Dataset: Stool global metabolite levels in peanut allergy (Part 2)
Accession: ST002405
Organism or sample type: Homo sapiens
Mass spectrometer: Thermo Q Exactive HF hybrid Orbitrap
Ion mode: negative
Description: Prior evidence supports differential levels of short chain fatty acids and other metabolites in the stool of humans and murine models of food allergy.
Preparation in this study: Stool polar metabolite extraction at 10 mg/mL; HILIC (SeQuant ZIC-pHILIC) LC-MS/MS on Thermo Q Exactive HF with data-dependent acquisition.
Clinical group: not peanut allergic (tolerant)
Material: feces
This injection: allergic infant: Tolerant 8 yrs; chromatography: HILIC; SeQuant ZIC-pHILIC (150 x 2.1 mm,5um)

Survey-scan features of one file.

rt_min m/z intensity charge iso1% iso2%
7.71 97.0284 4.2e4 - - -
7.71 260.0634 4.1e4 - - -
7.74 202.1218 1.5e5 - - -
7.74 147.0656 1.3e5 - - -
7.74 215.0558 1.2e5 - - -
7.74 269.0412 1.2e5 - - -
7.74 174.0403 1.1e5 - - -
7.74 127.0392 1.1e5 - - -
7.74 228.0988 1.0e5 - - -
7.74 115.0392 1.0e5 - - -
7.74 349.0942 8.2e4 - - -
7.74 96.9688 6.5e4 - - -
7.74 259.0827 5.2e4 - - -
7.76 173.0813 1.1e5 - - -
7.76 134.0484 9.7e4 - - -
7.76 349.0956 7.8e4 - - -
7.76 139.0806 5.3e4 - - -
7.76 113.0235 5.0e4 - - -
7.76 508.1669 4.6e4 - - -
7.76 331.1188 3.9e4 - - -
7.79 230.0667 2.7e5 1 14 -
7.79 384.1160 2.1e5 - - -
7.79 342.1305 7.9e4 - - -
7.79 281.1141 7.3e4 - - -
7.79 258.0440 6.8e4 - - -
7.79 387.1521 6.7e4 - - -
7.79 181.0250 6.5e4 - - -
7.79 95.0603 5.8e4 - - -
7.79 189.0510 5.0e4 - - -
7.79 254.0667 4.9e4 - - -
7.79 308.1250 4.9e4 - - -
7.79 194.0677 4.5e4 - - -
7.79 96.9763 4.5e4 - - -
7.79 440.1767 4.3e4 - - -
7.79 433.1460 4.2e4 - - -
7.79 121.0397 4.1e4 - - -
7.79 232.0824 4.1e4 - - -
7.79 100.5534 4.0e4 - - -
7.79 223.0821 3.9e4 - - -
7.79 495.1832 3.9e4 - - -
